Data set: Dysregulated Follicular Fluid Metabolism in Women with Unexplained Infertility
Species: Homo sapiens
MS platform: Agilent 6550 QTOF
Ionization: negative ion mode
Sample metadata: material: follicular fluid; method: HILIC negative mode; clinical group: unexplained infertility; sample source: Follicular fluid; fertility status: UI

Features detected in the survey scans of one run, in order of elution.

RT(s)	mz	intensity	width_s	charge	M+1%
974	146.9860	1.4e3	73	-	-
974	635.0560	1.1e3	22	-	-
974	113.0231	1.1e3	54	-	-
974	181.0759	1.0e3	26	-	-
974	176.0388	9.8e2	16	-	-
974	463.3419	8.8e2	26	-	-
974	140.9934	8.4e2	52	-	-
974	400.9994	8.2e2	81	-	-
974	121.0292	6.5e2	98	-	-
974	365.0567	5.8e2	29	-	-
974	467.3706	5.6e2	16	-	-
974	445.0148	4.5e2	38	-	-
977	144.0439	1.2e3	37	-	-
977	190.9962	1.2e3	65	-	-
977	156.0785	1.2e3	32	-	-
977	421.0536	1.1e3	16	-	-
977	140.0506	1.1e3	19	-	-
977	176.0108	1.0e3	66	-	-
977	318.9958	1.0e3	56	-	-
977	537.4156	9.6e2	20	-	-
977	296.9988	9.6e2	33	-	-
977	202.9953	9.4e2	44	-	-
977	306.9433	9.3e2	20	-	-
977	278.9882	9.1e2	45	-	-
977	378.9301	8.6e2	20	-	-
977	234.9933	8.1e2	55	-	-
977	181.0104	7.5e2	60	-	-
977	308.9977	7.4e2	33	-	-
977	167.0205	7.2e2	19	-	-
977	367.0148	6.6e2	32	-	-
977	349.0036	6.3e2	30	-	-
977	157.0139	5.7e2	32	-	-
977	403.0048	5.2e2	43	-	-
977	129.0573	4.3e2	25	-	-
980	199.0025	1.3e3	33	-	-
980	215.0569	1.2e3	28	-	-
980	256.9986	1.0e3	32	-	-
980	345.0061	9.7e2	19	-	-
980	158.0606	9.3e2	28	-	-
980	294.9994	8.6e2	19	-	-
980	194.9858	8.2e2	23	-	-
980	207.0065	7.7e2	46	-	-
980	164.9972	6.1e2	36	-	-
980	135.9717	5.0e2	52	-	-
983	211.9982	1.4e3	23	-	-
983	118.0332	1.2e3	23	-	-
983	289.0023	1.1e3	32	-	-
983	224.9972	1.0e3	52	-	-
983	208.9829	9.8e2	27	-	-
983	551.1394	9.6e2	13	-	-
983	310.9921	9.1e2	43	-	-
983	260.9954	8.4e2	35	-	-
983	284.9968	8.4e2	35	-	-
983	167.0619	7.4e2	26	-	-
983	390.9963	7.3e2	30	-	-
983	185.0038	5.5e2	43	-	-
986	231.0048	1.3e3	22	-	-
986	286.9932	1.2e3	54	-	-
986	178.9935	1.2e3	48	-	-
986	154.9928	1.1e3	32	-	-
986	331.0020	1.0e3	27	-	-
986	218.9131	9.9e2	16	-	-
986	405.0104	8.9e2	35	-	-
986	323.0040	8.9e2	25	-	-
986	182.9875	8.6e2	69	-	-
986	257.0035	8.2e2	30	-	-
986	312.9967	7.0e2	28	-	-
986	195.9057	5.7e2	35	-	-
989	186.9970	1.2e3	43	-	-
989	306.9971	9.3e2	52	-	-
989	148.9499	5.8e2	16	-	-
989	351.0426	4.5e2	25	-	-
993	308.9940	7.4e2	17	-	-
993	142.9928	7.1e2	76	-	-
993	110.9241	3.3e2	12	-	-
996	354.9921	1.2e3	20	-	-
996	356.9878	1.2e3	20	-	-
996	375.0485	1.2e3	25	-	-
996	155.9103	1.1e3	22	-	-
996	177.9026	1.1e3	41	-	-
996	180.9884	8.9e2	55	-	-
996	114.9902	8.7e2	26	-	-
996	140.9172	8.0e2	15	-	-
996	138.9191	7.1e2	12	-	-
996	269.9670	6.1e2	23	-	-
996	287.0724	5.0e2	19	-	-
999	136.8637	1.2e3	24	-	-
999	157.9074	9.2e2	19	-	-
999	252.9424	8.6e2	27	-	-
999	325.0132	7.9e2	19	-	-
999	178.9476	7.9e2	38	-	-
999	212.9992	7.9e2	20	-	-
999	194.0466	7.2e2	17	-	-
999	292.9880	6.8e2	11	-	-
999	291.0455	4.9e2	29	-	-
1002	162.0190	1.3e3	82	-	-
1002	146.9607	1.2e3	30	-	-
1002	199.9536	1.2e3	33	-	-
1002	252.9395	9.1e2	42	-	-
1002	258.7648	5.0e2	20	-	-
1002	382.9939	4.3e2	17	-	-
1002	255.0244	4.0e2	20	-	-
1004	303.0466	1.2e3	23	-	-
1004	157.8621	6.5e2	23	-	-
1004	226.9907	5.7e2	13	-	-
1004	127.0009	5.2e2	16	-	-
1004	122.0232	3.5e2	24	-	-
1004	119.0242	3.4e2	20	-	-
1004	122.9345	3.1e2	16	-	-
1006	330.9172	1.3e3	98	-	-
1006	120.9371	8.9e2	28	-	-
1006	283.8172	3.8e2	15	-	-
1009	257.9223	1.1e3	27	-	-
1009	332.9142	6.1e2	30	-	-
1009	313.0797	5.4e2	57	-	-
1009	151.9188	4.6e2	23	-	-
1009	305.0473	4.3e2	17	-	-
1009	299.0256	3.5e2	22	-	-
1012	179.8405	6.8e2	27	-	-
1012	263.8521	5.7e2	41	-	-
1012	171.0196	4.9e2	25	-	-
1015	265.8493	5.5e2	17	-	-
1016	110.0240	3.3e2	9	-	-
1019	211.8725	4.4e2	21	-	-
1024	375.9002	5.9e2	41	-	-
1024	127.0393	3.8e2	23	-	-
1025	260.8161	1.1e3	41	-	-
1025	114.9376	6.5e2	14	-	-
1026	198.9229	8.4e2	14	-	-
1026	102.9103	6.2e2	14	-	-
1026	100.9138	5.6e2	11	-	-
1026	272.8983	5.0e2	21	-	-
1026	314.6857	3.7e2	4	-	-
1027	178.8229	1.1e3	34	-	-
1027	200.8046	1.0e3	68	-	-
1027	312.6883	9.7e2	9	-	-
1027	302.7006	8.9e2	12	-	-
1027	156.9293	8.0e2	17	-	-
1027	448.5524	7.8e2	8	-	-
1027	112.9393	7.1e2	12	-	-
1027	450.5522	5.0e2	6	-	-
1027	248.9056	4.3e2	20	-	-
1027	146.9001	3.9e2	19	-	-
1027	228.8477	3.3e2	32	-	-
1028	110.9414	1.2e3	12	-	-
1028	136.8689	1.2e3	22	-	-
1028	138.8694	1.1e3	18	-	-
1028	438.5655	8.3e2	8	-	-
1028	128.0098	7.9e2	65	-	-
1028	196.8645	7.0e2	14	-	-
1028	158.9276	4.8e2	14	-	-
1028	127.0031	4.7e2	54	-	-
1030	158.9079	9.8e2	14	-	-
1030	192.8706	8.7e2	26	-	-
1030	188.8938	3.9e2	11	-	-
1030	202.9182	3.9e2	24	-	-
1030	356.9916	2.6e2	14	-	-
1035	196.8807	6.0e2	14	-	-
1035	146.9386	5.7e2	124	-	-
1035	198.8859	5.2e2	12	-	-
1036	177.0373	7.3e2	14	-	-
1037	177.0197	5.8e2	48	-	-
1037	372.9080	3.1e2	26	-	-
1038	203.8310	7.6e2	21	-	-
1038	150.9822	5.7e2	17	-	-
1039	297.1000	4.9e2	44	-	-
1039	152.9775	4.9e2	6	-	-
1039	134.9875	3.6e2	12	-	-
1039	150.9474	3.4e2	19	-	-
1040	118.0293	1.1e3	77	-	-
1040	158.9113	8.6e2	12	-	-
1040	143.8858	5.0e2	8	-	-
1042	305.0473	6.1e2	29	-	-
1042	202.0543	5.0e2	17	-	-
1042	122.8934	3.6e2	15	-	-
1042	102.9473	3.4e2	11	-	-
1044	200.8013	7.3e2	12	-	-
1044	180.9750	5.6e2	31	-	-
1044	374.9037	3.3e2	16	-	-
1047	193.0530	9.8e2	85	-	-
1047	148.9485	5.8e2	52	-	-
1047	113.0232	5.0e2	14	-	-
1048	177.8443	6.7e2	45	-	-
1048	141.8680	6.1e2	25	-	-
1048	127.0396	4.4e2	19	-	-
1048	341.8307	4.4e2	18	-	-
1049	268.8005	6.0e2	15	-	-
1049	216.8086	4.3e2	52	-	-
1050	177.0402	8.8e2	43	-	-
1050	172.9567	5.0e2	16	-	-
1050	345.0889	4.5e2	32	-	-
1050	253.0203	3.9e2	10	-	-
1051	158.8929	6.9e2	14	-	-
1051	224.8399	6.1e2	73	-	-
1051	315.8342	3.8e2	7	-	-
1052	230.9555	9.1e2	25	-	-
1052	263.8498	4.0e2	14	-	-
1052	194.8678	3.6e2	19	-	-
1054	184.9501	1.0e3	27	-	-
1057	258.9197	4.9e2	16	-	-
